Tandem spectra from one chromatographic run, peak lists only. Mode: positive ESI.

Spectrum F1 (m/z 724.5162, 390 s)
724.5228 = 100, 583.5056 = 41, 337.2734 = 16, 388.2595 = 8, 335.2583 = 5, 390.2773 = 2, 363.2891 = 1, 339.2823 = 1, 460.2801 = 1

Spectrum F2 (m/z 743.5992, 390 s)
743.5952 = 100, 602.5198 = 40, 184.0733 = 26, 601.5184 = 3

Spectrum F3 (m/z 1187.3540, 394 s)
806.5605 = 100, 784.5829 = 75, 1187.3530 = 37, 807.5696 = 13, 785.5878 = 9, 747.4883 = 8, 808.5766 = 6, 184.0709 = 6, 623.5066 = 3, 780.5518 = 2

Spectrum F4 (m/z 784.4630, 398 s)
184.0721 = 100, 782.0803 = 24, 124.9998 = 9, 496.3375 = 7, 184.9606 = 7, 184.8558 = 4, 185.1670 = 4, 86.0977 = 4, 601.5161 = 3, 528.3427 = 3, 185.0687 = 3

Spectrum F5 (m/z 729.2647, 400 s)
184.0739 = 100

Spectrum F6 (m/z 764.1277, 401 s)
579.5301 = 100, 705.4765 = 27, 184.0751 = 8, 705.5127 = 5, 732.6078 = 4, 743.5794 = 4, 754.5930 = 4, 623.4968 = 4, 357.0719 = 3, 559.4988 = 3, 253.2507 = 2, 753.5752 = 2, 581.4890 = 2, 694.5199 = 2

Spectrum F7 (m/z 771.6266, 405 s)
184.0729 = 100, 760.5799 = 75, 185.0763 = 38, 186.0773 = 27, 723.4813 = 10, 599.4945 = 7, 761.5881 = 5

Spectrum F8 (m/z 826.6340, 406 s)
768.5841 = 100, 184.0724 = 19, 808.6719 = 4

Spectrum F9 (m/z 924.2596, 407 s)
924.2640 = 100, 355.0703 = 24, 371.1006 = 21, 429.0856 = 20, 445.1262 = 14, 889.2258 = 11, 341.0194 = 7, 281.0481 = 5, 519.1259 = 3, 889.2596 = 3, 503.0848 = 2, 519.1558 = 2, 297.0910 = 2, 873.2311 = 1, 266.9959 = 1, 667.1478 = 1, 651.1535 = 1, 223.0572 = 1, 223.0735 = 1, 489.0630 = 1

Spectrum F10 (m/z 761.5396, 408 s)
184.0720 = 100, 185.0744 = 37, 759.1588 = 20, 124.9997 = 10, 184.9601 = 6, 497.3403 = 5, 184.8559 = 5, 86.0978 = 4, 496.3361 = 4, 578.5201 = 3, 505.3452 = 2

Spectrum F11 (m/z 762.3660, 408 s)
184.0725 = 100, 185.0754 = 43, 186.0771 = 19, 760.1526 = 8, 124.9999 = 6, 86.0976 = 2

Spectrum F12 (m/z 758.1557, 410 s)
184.0733 = 100, 756.1605 = 3, 185.0757 = 2, 125.0000 = 2

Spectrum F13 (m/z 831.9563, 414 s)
184.0725 = 100, 773.5075 = 63, 772.5571 = 49, 649.5128 = 46, 648.5728 = 40, 810.5988 = 37, 811.5968 = 31, 773.5944 = 14, 185.0761 = 14, 186.0740 = 8, 786.5879 = 7, 744.6013 = 5

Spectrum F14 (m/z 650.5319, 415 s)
339.2888 = 100, 615.4911 = 80, 650.5263 = 59, 633.5013 = 29, 337.2714 = 5, 135.1175 = 3, 277.2250 = 3, 338.2074 = 3, 217.1979 = 3

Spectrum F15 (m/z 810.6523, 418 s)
184.0720 = 100, 808.0125 = 27, 524.3676 = 9, 124.9996 = 9, 184.8565 = 6, 184.9603 = 5, 185.0672 = 5, 185.1673 = 5, 86.0977 = 4, 526.3253 = 4, 506.3570 = 3, 627.5278 = 3

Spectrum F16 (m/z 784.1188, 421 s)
184.0723 = 100, 185.0765 = 5, 124.9995 = 2

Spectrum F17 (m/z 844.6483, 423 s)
786.5968 = 100, 844.6478 = 24, 184.0729 = 10

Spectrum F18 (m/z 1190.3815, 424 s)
808.5787 = 100, 786.5983 = 77, 1190.3763 = 56, 787.6017 = 9, 749.5031 = 7, 809.5829 = 6, 184.0728 = 5, 625.5128 = 4, 810.5840 = 2

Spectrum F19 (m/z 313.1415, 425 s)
149.0233 = 100, 91.0554 = 74, 313.1414 = 43, 205.0873 = 30, 278.2483 = 6, 239.0778 = 3, 281.2510 = 3, 65.0435 = 3, 271.1721 = 3, 239.0528 = 2

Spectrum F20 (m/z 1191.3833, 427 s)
1191.3824 = 100, 786.5948 = 74, 808.5779 = 73, 809.5839 = 64, 787.5997 = 53, 810.5872 = 31, 788.6038 = 11, 749.5129 = 7, 184.0741 = 7, 626.5227 = 3, 625.5015 = 3, 750.5236 = 3, 775.5978 = 3, 774.5963 = 2, 750.4890 = 2, 785.6034 = 2

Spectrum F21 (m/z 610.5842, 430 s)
610.5835 = 100, 59.0632 = 15, 575.4930 = 10, 534.5206 = 4, 312.2623 = 4, 338.2806 = 3, 593.4991 = 3, 339.2815 = 3, 313.2651 = 2, 311.2589 = 2, 264.2668 = 2, 337.2729 = 2, 574.4922 = 1, 608.6381 = 1, 552.5278 = 1, 575.5445 = 1, 573.4932 = 1

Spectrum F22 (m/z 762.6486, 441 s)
184.0721 = 100, 760.1675 = 17, 124.9997 = 8, 510.3532 = 8, 184.9607 = 5, 492.3418 = 4, 86.0974 = 4, 579.5311 = 3, 185.0742 = 2, 185.1671 = 2

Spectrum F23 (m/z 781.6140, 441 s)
781.6107 = 100, 722.5366 = 21, 598.5479 = 11, 640.5624 = 3, 184.0746 = 2, 762.5945 = 2, 640.5909 = 1, 388.2885 = 1, 389.2924 = 1, 390.2942 = 1, 762.6173 = 1, 394.2994 = 1, 420.3094 = 1, 722.4706 = 1, 638.5421 = 1, 579.5270 = 1, 393.2899 = 1, 580.5400 = 1

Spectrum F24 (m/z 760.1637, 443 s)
184.0731 = 100, 185.0758 = 3, 125.0002 = 3

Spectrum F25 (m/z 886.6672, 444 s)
886.6740 = 100, 439.2666 = 40, 431.3892 = 14, 826.5573 = 12, 403.2473 = 11, 184.0725 = 5, 506.3606 = 5, 827.5323 = 4, 767.4730 = 4, 786.6094 = 4, 385.2316 = 3, 456.2986 = 3, 367.2270 = 3, 421.2500 = 3, 421.2657 = 3, 602.3040 = 3, 828.6380 = 3, 165.0885 = 2, 261.2184 = 2, 793.6567 = 2, 785.6252 = 2, 828.6059 = 2, 703.5323 = 2, 826.6078 = 2, 339.2247 = 2, 357.2417 = 2, 385.2462 = 2, 441.2725 = 2, 811.6700 = 2, 263.2407 = 2, 347.2611 = 2, 785.6852 = 2, 605.5413 = 2, 329.2449 = 2, 243.2150 = 1, 279.2370 = 1

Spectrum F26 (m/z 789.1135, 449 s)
184.0727 = 100, 124.9999 = 4, 185.0755 = 3, 786.0958 = 3

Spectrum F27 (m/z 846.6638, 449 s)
788.6113 = 100, 846.6535 = 37, 184.0728 = 10

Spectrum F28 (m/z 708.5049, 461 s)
708.5092 = 100, 663.4467 = 51, 607.3788 = 17, 551.3283 = 14, 495.2614 = 10, 607.4081 = 5, 439.2001 = 2, 667.2610 = 2, 667.2272 = 1

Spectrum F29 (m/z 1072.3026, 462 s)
1072.3002 = 100, 371.1000 = 15, 355.0699 = 13, 429.0847 = 12, 1037.2670 = 11, 445.1173 = 8, 503.1102 = 4, 281.0497 = 4, 341.0167 = 3, 1021.2552 = 2, 519.1433 = 2, 266.9993 = 1, 415.0179 = 1, 577.1389 = 1, 223.0637 = 1, 799.2192 = 1, 503.0786 = 1

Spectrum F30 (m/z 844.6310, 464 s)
844.6261 = 100, 786.5944 = 81, 785.5406 = 14, 184.0724 = 8, 788.6088 = 5, 661.5490 = 3

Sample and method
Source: Homo sapiens
Study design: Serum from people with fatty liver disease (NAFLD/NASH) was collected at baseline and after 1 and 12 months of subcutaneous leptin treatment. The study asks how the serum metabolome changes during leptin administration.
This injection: method: positive mode QTOF; time: 12 months; material: serum; clinical group: fatty liver disease (NAFLD); treatment: subcutaneous leptin
Project: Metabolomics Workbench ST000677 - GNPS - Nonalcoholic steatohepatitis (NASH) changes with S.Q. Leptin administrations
